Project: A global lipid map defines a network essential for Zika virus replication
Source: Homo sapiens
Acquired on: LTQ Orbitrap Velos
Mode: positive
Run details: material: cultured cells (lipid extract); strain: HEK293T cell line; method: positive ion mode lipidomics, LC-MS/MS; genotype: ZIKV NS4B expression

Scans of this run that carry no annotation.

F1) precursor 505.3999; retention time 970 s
No.  mz  Relative intensity
1  200.1890  299
2  283.0946  394
3  338.3764  314
4  365.2786  428
5  445.4666  433
6  447.4601  850
7  487.5243  1000
8  488.5909  446
9  496.0227  443
10  497.0787  529

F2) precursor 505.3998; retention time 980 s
No.  mz  Relative intensity
1  252.0305  75
2  281.3315  80
3  338.3796  153
4  339.4035  137
5  340.1560  111
6  375.1744  85
7  468.9767  83
8  487.5421  1000
9  488.4434  419
10  494.1725  170

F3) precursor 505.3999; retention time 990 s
No.  mz  Relative intensity
1  175.0455  119
2  243.0777  126
3  393.3888  119
4  447.3710  153
5  469.4499  237
6  485.9038  124
7  487.5878  1000
8  488.5269  605
9  490.9823  102
10  497.0624  418

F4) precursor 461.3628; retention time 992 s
No.  mz  Relative intensity
1  83.0421  120
2  85.0706  429
3  99.0793  504
4  141.0698  974
5  148.9745  110
6  155.0752  543
7  289.2217  1000
8  303.1353  779
9  307.1743  561
10  321.2641  405

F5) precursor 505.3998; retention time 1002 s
No.  mz  Relative intensity
1  276.2395  197
2  387.3018  149
3  417.2797  199
4  429.7303  123
5  445.4139  298
6  459.4344  200
7  469.5153  211
8  487.5226  1000
9  488.3915  277
10  497.0061  518

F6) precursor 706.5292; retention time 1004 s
No.  mz  Relative intensity
1  184.0736  1000
2  185.0772  264
3  186.0779  122

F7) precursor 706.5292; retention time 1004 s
No.  mz  Relative intensity
1  184.0233  1000
2  185.0283  323
3  186.0203  137

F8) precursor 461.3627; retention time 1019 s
No.  mz  Relative intensity
1  85.0829  303
2  99.0528  342
3  113.1519  95
4  141.0714  689
5  148.9856  110
6  155.1211  599
7  289.1150  1000
8  303.2212  642
9  307.1754  301
10  321.1678  193

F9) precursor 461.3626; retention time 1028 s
No.  mz  Relative intensity
1  85.0254  348
2  99.0671  343
3  141.0351  694
4  149.0332  105
5  155.0969  668
6  288.0774  77
7  289.1390  1000
8  303.0658  910
9  307.1764  279
10  321.2205  197

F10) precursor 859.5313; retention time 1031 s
No.  mz  Relative intensity
1  282.9691  1000
2  283.7289  30
3  577.5928  384
4  599.5742  359
5  617.6033  56

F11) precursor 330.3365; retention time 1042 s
No.  mz  Relative intensity
1  145.0296  28
2  186.0470  77
3  187.0417  27
4  256.3020  25
5  270.3402  31
6  272.2157  13
7  311.3772  17
8  312.3186  187
9  313.2519  20
10  330.3413  1000

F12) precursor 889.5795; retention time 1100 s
No.  mz  Relative intensity
1  341.3587  41
2  345.3051  84
3  533.4130  38
4  583.4210  34
5  605.4833  77
6  629.6202  1000
7  647.7158  64
8  745.5604  35
9  870.8624  55
10  871.7364  156

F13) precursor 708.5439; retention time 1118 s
No.  mz  Relative intensity
1  184.0735  1000
2  185.0771  271
3  186.0778  122

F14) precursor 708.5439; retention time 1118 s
No.  mz  Relative intensity
1  184.0626  1000
2  185.0759  325
3  186.0843  110

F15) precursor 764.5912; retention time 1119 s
No.  mz  Relative intensity
1  184.0384  39
2  579.6246  109
3  584.6334  31
4  623.5915  1000
5  706.5919  384
6  746.6603  32

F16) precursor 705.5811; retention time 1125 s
No.  mz  Relative intensity
1  184.0734  1000
2  185.0770  270
3  186.0779  109

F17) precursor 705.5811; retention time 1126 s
No.  mz  Relative intensity
1  184.0115  1000
2  185.0443  334
3  186.0119  137
4  687.6522  137

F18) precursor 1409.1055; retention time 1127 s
No.  mz  Relative intensity
1  703.6522  694
2  704.6859  72
3  705.8138  85
4  706.6324  776
5  717.7731  39
6  720.6194  102
7  886.6909  42
8  887.7899  34
9  889.0657  167
10  889.7321  1000

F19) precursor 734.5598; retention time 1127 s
No.  mz  Relative intensity
1  184.0186  1000
2  185.0290  263
3  186.0129  107

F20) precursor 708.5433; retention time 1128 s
No.  mz  Relative intensity
1  184.0735  1000
2  185.0771  268
3  186.0779  120

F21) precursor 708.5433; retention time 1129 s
No.  mz  Relative intensity
1  184.0201  1000
2  185.0348  294
3  186.0429  127

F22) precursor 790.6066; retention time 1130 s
No.  mz  Relative intensity
1  184.0390  243
2  262.3082  35
3  591.6442  117
4  603.6013  68
5  604.6519  87
6  605.6411  690
7  610.6739  38
8  649.5999  643
9  732.6208  1000

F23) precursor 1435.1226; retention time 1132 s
No.  mz  Relative intensity
1  703.6445  544
2  717.5710  31
3  732.6120  769
4  746.6946  66
5  915.6750  1000

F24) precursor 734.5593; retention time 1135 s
No.  mz  Relative intensity
1  184.0252  1000
2  185.0246  288
3  186.0214  107

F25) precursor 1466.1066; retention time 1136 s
No.  mz  Relative intensity
1  732.6414  616
2  733.6580  1000
3  734.6551  568
4  746.7399  85
5  747.6737  140
6  748.6597  74
7  916.7822  61
8  917.7979  34
9  1407.2433  52

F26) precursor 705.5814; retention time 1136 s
No.  mz  Relative intensity
1  184.0734  1000
2  185.0771  272
3  186.0780  113

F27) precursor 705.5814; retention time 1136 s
No.  mz  Relative intensity
1  184.0665  1000
2  185.0455  362
3  186.0488  151
4  687.6793  129

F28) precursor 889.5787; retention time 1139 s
No.  mz  Relative intensity
1  282.9850  218
2  285.1207  58
3  341.3828  184
4  605.5681  91
5  629.6692  1000
6  647.6997  73
7  755.7564  110
8  758.7524  392
9  831.7393  117
10  871.6311  285

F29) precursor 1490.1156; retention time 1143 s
No.  mz  Relative intensity
1  732.6615  900
2  746.6285  123
3  758.6511  1000
4  772.6631  129
5  915.6115  43
6  941.8418  40
7  1431.2838  42

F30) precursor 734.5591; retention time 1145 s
No.  mz  Relative intensity
1  184.0500  1000
2  185.0624  276
3  186.0473  109

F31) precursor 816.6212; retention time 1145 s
No.  mz  Relative intensity
1  107.0843  43
2  166.8080  45
3  184.0732  1000
4  192.1935  44
5  256.8889  41
6  599.1321  41
7  609.2809  46
8  631.5565  291
9  719.5872  51
10  797.5972  60

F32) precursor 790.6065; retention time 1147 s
No.  mz  Relative intensity
1  184.0927  142
2  591.7213  77
3  604.8869  48
4  605.6505  308
5  649.6135  581
6  731.6322  79
7  732.6670  1000

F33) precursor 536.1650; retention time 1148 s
No.  mz  Relative intensity
1  149.0451  571
2  221.0848  143
3  223.0642  103
4  281.0517  1000
5  299.0621  886
6  326.9663  104
7  341.0184  145
8  344.9769  226
9  359.0292  137
10  415.0373  517

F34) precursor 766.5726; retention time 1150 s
No.  mz  Relative intensity
1  184.0214  1000
2  623.6315  59
3  624.6023  157
4  625.6061  685
5  749.6159  32

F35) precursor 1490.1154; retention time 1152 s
No.  mz  Relative intensity
1  732.6334  839
2  733.3913  39
3  746.6617  106
4  758.7028  1000
5  772.6727  131
6  915.7566  47
7  941.6868  58
8  1431.2069  55

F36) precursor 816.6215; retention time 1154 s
No.  mz  Relative intensity
1  109.8474  72
2  127.1084  70
3  184.0734  1000
4  219.1503  73
5  278.6999  82
6  331.9604  66
7  336.8227  66
8  531.1417  76
9  544.7831  78
10  631.5550  89

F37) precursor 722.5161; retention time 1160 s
No.  mz  Relative intensity
1  184.0735  1000
2  185.0771  279
3  186.0781  104
4  266.2844  56
5  359.2589  157
6  364.2621  69

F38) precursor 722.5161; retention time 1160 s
No.  mz  Relative intensity
1  184.0404  152
2  185.0463  57
3  359.3092  329
4  364.3020  1000
5  364.9677  77
6  704.6151  138

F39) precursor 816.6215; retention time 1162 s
No.  mz  Relative intensity
1  184.0737  1000
2  203.1823  58
3  330.2666  62
4  389.3079  78
5  564.3773  63
6  631.5606  176
7  675.5382  104
8  751.3522  62
9  777.8990  58
10  797.6006  75

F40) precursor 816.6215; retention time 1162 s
No.  mz  Relative intensity
1  631.6823  125
2  675.6547  125
3  758.6405  1000

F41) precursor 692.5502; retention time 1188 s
No.  mz  Relative intensity
1  184.0735  1000
2  185.0771  257
3  186.0779  110
4  692.5573  31

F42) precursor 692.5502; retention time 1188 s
No.  mz  Relative intensity
1  184.0793  1000
2  185.0778  305
3  186.0833  120
4  451.3958  38
5  452.3419  37
6  551.5834  114

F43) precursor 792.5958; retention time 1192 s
No.  mz  Relative intensity
1  184.0093  921
2  605.6898  32
3  606.7117  47
4  607.6512  233
5  651.6233  1000

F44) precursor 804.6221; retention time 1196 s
No.  mz  Relative intensity
1  605.6472  1000
2  606.3273  40
3  619.6417  132
4  746.6757  642
5  761.5410  32

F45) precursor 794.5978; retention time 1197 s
No.  mz  Relative intensity
1  184.0228  1000
2  184.9893  222
3  186.0166  50
4  653.6506  75
5  735.5527  111

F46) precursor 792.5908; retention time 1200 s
No.  mz  Relative intensity
1  184.0781  1000
2  606.6918  44
3  607.6637  185
4  651.6220  542

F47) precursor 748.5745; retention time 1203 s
No.  mz  Relative intensity
1  184.0468  1000
2  185.0517  224
3  186.0444  84
4  364.2758  771
5  385.3215  280
6  730.6343  143

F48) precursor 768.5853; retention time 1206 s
No.  mz  Relative intensity
1  184.0651  1000
2  185.0366  175
3  185.9920  43
4  527.4534  68
5  585.5714  81
6  709.5861  467

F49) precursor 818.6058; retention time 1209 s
No.  mz  Relative intensity
1  184.0503  1000
2  632.6943  53
3  633.6697  209
4  677.6507  40
5  759.6046  112

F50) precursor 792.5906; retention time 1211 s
No.  mz  Relative intensity
1  184.0116  1000
2  526.5040  66
3  552.4024  52
4  607.6413  111
5  651.6074  100

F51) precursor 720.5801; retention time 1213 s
No.  mz  Relative intensity
1  184.0735  1000
2  185.0771  258
3  186.0779  108

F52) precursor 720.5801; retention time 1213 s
No.  mz  Relative intensity
1  184.0550  1000
2  185.0597  293
3  186.0543  115

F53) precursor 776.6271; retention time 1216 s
No.  mz  Relative intensity
1  385.3193  209
2  386.3027  354
3  387.3022  262
4  390.2950  732
5  391.2965  1000
6  392.2759  557
7  591.5863  150
8  635.6063  114
9  718.6439  82
10  758.6448  255

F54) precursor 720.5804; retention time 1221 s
No.  mz  Relative intensity
1  184.0735  1000
2  185.0771  273
3  186.0779  115

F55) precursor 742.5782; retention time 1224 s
No.  mz  Relative intensity
1  184.0293  650
2  502.4555  51
3  601.5634  1000
4  602.2857  40
5  682.5853  173
6  683.5624  98

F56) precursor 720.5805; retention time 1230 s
No.  mz  Relative intensity
1  184.0735  1000
2  185.0771  272
3  186.0779  107

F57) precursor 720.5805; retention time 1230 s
No.  mz  Relative intensity
1  184.0892  1000
2  185.0835  307
3  186.0551  114

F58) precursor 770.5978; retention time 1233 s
No.  mz  Relative intensity
1  184.0561  1000
2  185.0426  211
3  186.0465  79
4  629.6715  256

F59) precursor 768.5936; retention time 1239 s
No.  mz  Relative intensity
1  184.0599  507
2  627.6247  1000
3  628.3223  38
4  708.6223  120
5  709.6010  50

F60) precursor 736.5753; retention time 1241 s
No.  mz  Relative intensity
1  184.0736  1000
2  185.0772  253
3  186.0780  104

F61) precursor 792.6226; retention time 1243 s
No.  mz  Relative intensity
1  184.0330  107
2  605.7076  47
3  606.6854  34
4  607.6852  269
5  651.6445  736
6  733.6533  387
7  734.6799  1000

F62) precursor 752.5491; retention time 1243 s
No.  mz  Relative intensity
1  362.3492  244
2  364.3189  775
3  365.3132  1000
4  366.2976  489
5  388.3662  489
6  389.3656  389
7  390.3359  589
8  391.3362  973
9  392.3453  475
10  734.6725  646

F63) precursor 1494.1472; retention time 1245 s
No.  mz  Relative intensity
1  733.9800  42
2  734.6773  775
3  735.4103  33
4  748.6745  133
5  760.6502  1000
6  774.6985  135
7  917.7672  40
8  943.7629  49
9  1435.3090  55

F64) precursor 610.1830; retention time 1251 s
No.  mz  Relative intensity
1  149.0450  147
2  221.0846  295
3  239.0953  113
4  266.9993  81
5  281.0515  177
6  285.0101  276
7  299.0618  173
8  355.0702  1000
9  400.9850  138
10  415.0371  96

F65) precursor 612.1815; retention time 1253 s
No.  mz  Relative intensity
1  149.0450  348
2  221.0846  407
3  281.0515  191
4  285.0102  417
5  287.0069  319
6  299.0621  177
7  355.0704  561
8  356.0711  351
9  357.0683  1000
10  402.9829  241

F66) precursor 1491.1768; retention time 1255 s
No.  mz  Relative intensity
1  730.6838  334
2  731.7251  724
3  744.8007  63
4  745.7456  60
5  760.6613  1000
6  761.6668  302
7  774.8163  124
8  943.0669  90
9  943.7946  866
10  944.8425  56

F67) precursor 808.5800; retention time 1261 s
No.  mz  Relative intensity
1  146.9821  1000
2  184.0737  203
3  265.2531  51
4  467.2540  88
5  603.5366  521
6  625.5183  983
7  749.5113  226
8  808.5851  82

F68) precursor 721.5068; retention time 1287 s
No.  mz  Relative intensity
1  184.0564  1000
2  185.0711  199
3  578.7085  141
4  579.5717  175
5  580.6306  574

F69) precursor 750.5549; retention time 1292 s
No.  mz  Relative intensity
1  184.0735  1000
2  185.0772  213
3  186.0778  79
4  266.2844  44
5  364.2616  42
6  387.2900  177
7  495.2672  51
8  551.3298  75
9  607.3911  32

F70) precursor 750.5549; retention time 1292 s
No.  mz  Relative intensity
1  184.0857  500
2  185.1147  107
3  364.3496  1000
4  387.3644  300
5  392.3439  131
6  609.7853  66
7  663.5795  521
8  706.7081  60
9  707.6310  90
10  732.6884  174

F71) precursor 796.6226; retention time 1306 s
No.  mz  Relative intensity
1  184.0544  1000
2  613.6149  206
3  615.7485  36
4  655.6477  49
5  737.5754  974
6  738.6611  32

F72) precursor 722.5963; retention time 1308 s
No.  mz  Relative intensity
1  184.0736  1000
2  185.0771  261
3  186.0779  114

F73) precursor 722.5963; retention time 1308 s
No.  mz  Relative intensity
1  184.0392  1000
2  185.0458  259
3  186.0350  119

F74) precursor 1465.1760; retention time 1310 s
No.  mz  Relative intensity
1  720.6751  1000
2  721.6913  223
3  722.7181  91
4  734.7225  151
5  744.6624  77
6  745.7164  173
7  746.7029  1000
8  760.7360  167
9  903.8716  84
10  1407.3414  76

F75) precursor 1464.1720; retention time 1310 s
No.  mz  Relative intensity
1  720.6802  1000
2  734.6698  102
3  743.9304  34
4  744.7037  640
5  746.7233  43
6  758.7282  106
7  903.7943  50
8  927.7346  84
9  1405.3052  46

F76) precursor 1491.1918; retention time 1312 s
No.  mz  Relative intensity
1  720.7236  48
2  744.7211  47
3  746.0176  134
4  746.7332  1000
5  747.6874  102
6  748.7444  46
7  760.7354  159
8  772.8084  38
9  929.7808  79
10  1433.4061  39

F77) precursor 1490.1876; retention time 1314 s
No.  mz  Relative intensity
1  720.7634  201
2  744.6522  668
3  745.6871  39
4  746.7107  1000
5  758.6919  127
6  760.8085  141
7  770.8074  162
8  927.8322  77
9  929.7804  38
10  1431.2306  72

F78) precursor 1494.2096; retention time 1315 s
No.  mz  Relative intensity
1  746.6709  565
2  747.6959  1000
3  748.6829  468
4  760.7262  98
5  761.7534  128
6  762.7727  89
7  929.7472  40
8  930.7053  65
9  931.6997  60
10  1435.3295  51

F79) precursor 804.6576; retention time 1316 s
No.  mz  Relative intensity
1  385.3431  34
2  419.4353  60
3  420.3835  43
4  464.5280  55
5  605.6958  359
6  619.6700  240
7  663.6240  139
8  745.6938  108
9  746.7618  1000
10  761.7379  37

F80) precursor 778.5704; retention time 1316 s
No.  mz  Relative intensity
1  364.3039  85
2  386.3589  79
3  389.4214  416
4  390.3379  1000
5  390.9409  74
6  392.3331  181
7  393.3620  231
8  394.3684  100
9  637.6243  55
10  760.6817  182

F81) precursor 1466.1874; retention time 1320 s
No.  mz  Relative intensity
1  720.6663  926
2  734.6911  134
3  746.6910  1000
4  760.6505  168
5  903.6805  80
6  929.8657  73
7  1407.2328  51

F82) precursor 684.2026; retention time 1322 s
No.  mz  Relative intensity
1  149.0451  356
2  221.0847  485
3  225.0433  354
4  281.0517  177
5  285.0103  270
6  299.0620  176
7  341.0185  1000
8  355.0705  648
9  359.0291  982
10  429.0896  311

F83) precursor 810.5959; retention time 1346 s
No.  mz  Relative intensity
1  146.9820  1000
2  184.0736  279
3  467.2532  67
4  605.5511  520
5  627.5335  882
6  751.5265  230
7  810.6000  87

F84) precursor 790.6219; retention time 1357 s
No.  mz  Relative intensity
1  184.0632  1000
2  185.0211  233
3  185.9834  63
4  605.7481  61

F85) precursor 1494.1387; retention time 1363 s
No.  mz  Relative intensity
1  605.6578  651
2  606.6187  1000
3  607.6622  631
4  608.4582  129
5  746.7906  185
6  747.6516  590
7  748.8046  387
8  762.9213  79

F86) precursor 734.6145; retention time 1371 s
No.  mz  Relative intensity
1  184.0521  51
2  537.7005  131
3  555.5153  415
4  593.6561  1000
5  636.7289  58

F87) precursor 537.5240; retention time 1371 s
No.  mz  Relative intensity
1  95.0853  516
2  97.1010  239
3  99.1164  104
4  109.1011  407
5  111.1165  94
6  123.1170  286
7  239.2371  395
8  257.2477  125
9  297.2786  350
10  537.5297  1000

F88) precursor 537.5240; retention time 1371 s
No.  mz  Relative intensity
1  99.1246  122
2  113.1003  134
3  141.0592  188
4  155.1309  203
5  169.1747  184
6  225.2016  349
7  239.2148  180
8  263.2703  317
9  281.2687  1000
10  297.3058  340

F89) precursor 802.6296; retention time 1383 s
No.  mz  Relative intensity
1  184.0851  1000
2  185.0422  41
3  414.3260  75
4  509.4475  33
5  661.6926  120
6  679.7706  73
7  759.6133  794
8  760.2675  48

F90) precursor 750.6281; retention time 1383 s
No.  mz  Relative intensity
1  184.0736  1000
2  185.0771  253
3  186.0779  101
4  750.6302  38

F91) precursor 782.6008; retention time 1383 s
No.  mz  Relative intensity
1  389.3879  222
2  390.4103  387
3  391.4104  263
4  392.4058  780
5  393.3752  1000
6  394.3481  448
7  641.6727  886
8  723.6596  47
9  763.7355  94
10  764.7432  264

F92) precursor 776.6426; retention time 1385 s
No.  mz  Relative intensity
1  184.0815  1000
2  185.0720  201
3  186.0692  45
4  733.5986  107

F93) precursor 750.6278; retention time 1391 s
No.  mz  Relative intensity
1  184.0305  1000
2  185.0108  282
3  186.0327  113

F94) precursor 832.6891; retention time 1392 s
No.  mz  Relative intensity
1  418.4496  117
2  492.4918  96
3  633.6611  148
4  647.6920  525
5  691.7039  354
6  731.6990  67
7  773.9053  120
8  774.7170  1000
9  789.5706  68
10  832.6787  84

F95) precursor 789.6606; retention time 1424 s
No.  mz  Relative intensity
1  184.0413  1000
2  185.0605  149
3  186.0462  35
4  604.7307  42
5  665.6581  34
6  771.8649  60

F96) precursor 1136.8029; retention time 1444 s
No.  mz  Relative intensity
1  465.5005  162
2  612.3978  141
3  626.4227  147
4  802.7960  301
5  822.6833  183
6  825.0308  205
7  950.2752  166
8  980.7150  145
9  1020.8130  247
10  1118.9181  1000

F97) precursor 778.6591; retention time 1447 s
No.  mz  Relative intensity
1  184.0343  1000
2  185.0172  258
3  186.0547  49

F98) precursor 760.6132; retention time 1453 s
No.  mz  Relative intensity
1  184.0736  786
2  367.3214  529
3  368.3247  1000
4  369.3279  628
5  392.2932  117
6  393.2965  158
7  394.2986  98
8  395.3529  143
9  396.3557  324
10  397.3590  258

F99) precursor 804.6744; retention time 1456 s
No.  mz  Relative intensity
1  124.9999  31
2  167.9799  35
3  184.0735  1000
4  185.0771  211
5  186.0779  65

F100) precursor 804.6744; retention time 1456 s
No.  mz  Relative intensity
1  184.0296  1000
2  185.0071  244
3  186.0066  52
4  663.7932  62

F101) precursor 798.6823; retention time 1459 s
No.  mz  Relative intensity
1  146.9821  452
2  161.9632  100
3  184.0736  1000
4  264.2690  133
5  445.2395  105
6  488.2815  169
7  593.5875  419
8  615.5689  101
9  739.5630  734
10  747.5126  190

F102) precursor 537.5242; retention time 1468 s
No.  mz  Relative intensity
1  99.0876  135
2  113.0692  111
3  127.1296  140
4  141.0553  214
5  155.1204  246
6  169.1151  173
7  239.2161  178
8  263.2766  377
9  281.3152  1000
10  297.3164  352

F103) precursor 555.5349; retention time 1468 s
No.  mz  Relative intensity
1  313.3221  95
2  525.4092  39
3  537.6133  1000
4  538.4251  103
5  547.2836  90
6  555.5325  164

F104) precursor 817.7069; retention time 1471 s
No.  mz  Relative intensity
1  184.0380  1000
2  185.0212  166
3  798.8010  181
4  799.8184  83

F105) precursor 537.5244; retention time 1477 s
No.  mz  Relative intensity
1  99.1312  108
2  127.0911  160
3  141.1243  171
4  155.0776  197
5  169.1427  162
6  225.1460  445
7  239.1871  163
8  263.2526  258
9  281.2151  1000
10  297.3392  364

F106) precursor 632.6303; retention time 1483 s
No.  mz  Relative intensity
1  252.2688  118
2  253.2724  60
3  264.2691  1000
4  265.2724  516
5  266.2748  109
6  282.2795  209
7  283.2829  110
8  614.6223  51
9  632.6324  33

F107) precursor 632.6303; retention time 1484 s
No.  mz  Relative intensity
1  264.2977  798
2  265.2977  495
3  266.3076  110
4  282.3074  72
5  283.2949  44
6  601.6700  116
7  602.7276  157
8  613.7220  896
9  614.7018  1000
10  615.3973  61

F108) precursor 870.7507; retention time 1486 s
No.  mz  Relative intensity
1  125.0003  33
2  184.0736  1000
3  264.2691  207
4  824.6075  79
5  851.6048  47

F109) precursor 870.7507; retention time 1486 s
No.  mz  Relative intensity
1  183.9782  45
2  632.7565  152
3  650.7000  97
4  794.8056  1000
5  812.6805  505
6  824.7010  34
7  870.7434  519

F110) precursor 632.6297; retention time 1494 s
No.  mz  Relative intensity
1  250.2533  112
2  251.2567  117
3  262.2534  876
4  263.2567  1000
5  264.2698  922
6  265.2724  397
7  280.2642  195
8  281.2673  227
9  282.2803  216
10  614.6206  113

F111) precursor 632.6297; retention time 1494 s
No.  mz  Relative intensity
1  262.2524  430
2  263.2609  433
3  264.2769  446
4  265.2614  161
5  281.2661  50
6  601.7335  128
7  602.7101  150
8  612.9227  50
9  613.7283  950
10  614.6838  1000

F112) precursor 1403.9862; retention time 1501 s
No.  mz  Relative intensity
1  779.5587  420
2  813.4998  648
3  853.6472  1000
4  855.6830  608
5  871.3938  404
6  1093.1390  536
7  1263.2064  317
8  1348.3071  357
9  1352.3665  259
10  1373.1180  412

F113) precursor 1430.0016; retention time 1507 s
No.  mz  Relative intensity
1  825.4901  193
2  837.6553  1000
3  839.6531  217
4  853.6215  292
5  855.3973  246
6  865.6821  229
7  1341.0593  172
8  1356.8054  128
9  1393.2646  122
10  1412.2236  219

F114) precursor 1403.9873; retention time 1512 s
No.  mz  Relative intensity
1  787.4976  283
2  826.1935  467
3  827.6078  585
4  853.6747  410
5  855.6813  568
6  1024.1533  298
7  1078.9678  405
8  1314.0208  488
9  1341.8732  299
10  1385.9480  1000

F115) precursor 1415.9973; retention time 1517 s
No.  mz  Relative intensity
1  576.9689  372
2  578.4760  884
3  737.5615  798
4  839.7682  687
5  849.6118  507
6  852.5968  1000
7  878.6388  411
8  1383.4337  638
9  1385.3861  735
10  1397.7169  506

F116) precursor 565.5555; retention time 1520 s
No.  mz  Relative intensity
1  127.0488  215
2  155.1706  279
3  169.1246  278
4  183.1616  292
5  197.2333  311
6  239.1558  214
7  253.2643  448
8  291.3072  509
9  297.3082  433
10  309.2853  1000

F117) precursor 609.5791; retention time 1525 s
No.  mz  Relative intensity
1  267.2358  74
2  268.2882  224
3  269.2826  103
4  286.2904  44
5  339.4098  70
6  341.4205  32
7  367.3379  104
8  590.7400  252
9  591.6776  1000
10  592.4396  33

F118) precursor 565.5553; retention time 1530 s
No.  mz  Relative intensity
1  141.1658  172
2  155.0834  269
3  169.1082  470
4  183.1160  201
5  197.2085  255
6  239.1933  263
7  253.3016  404
8  257.2659  191
9  308.7704  167
10  309.3822  1000
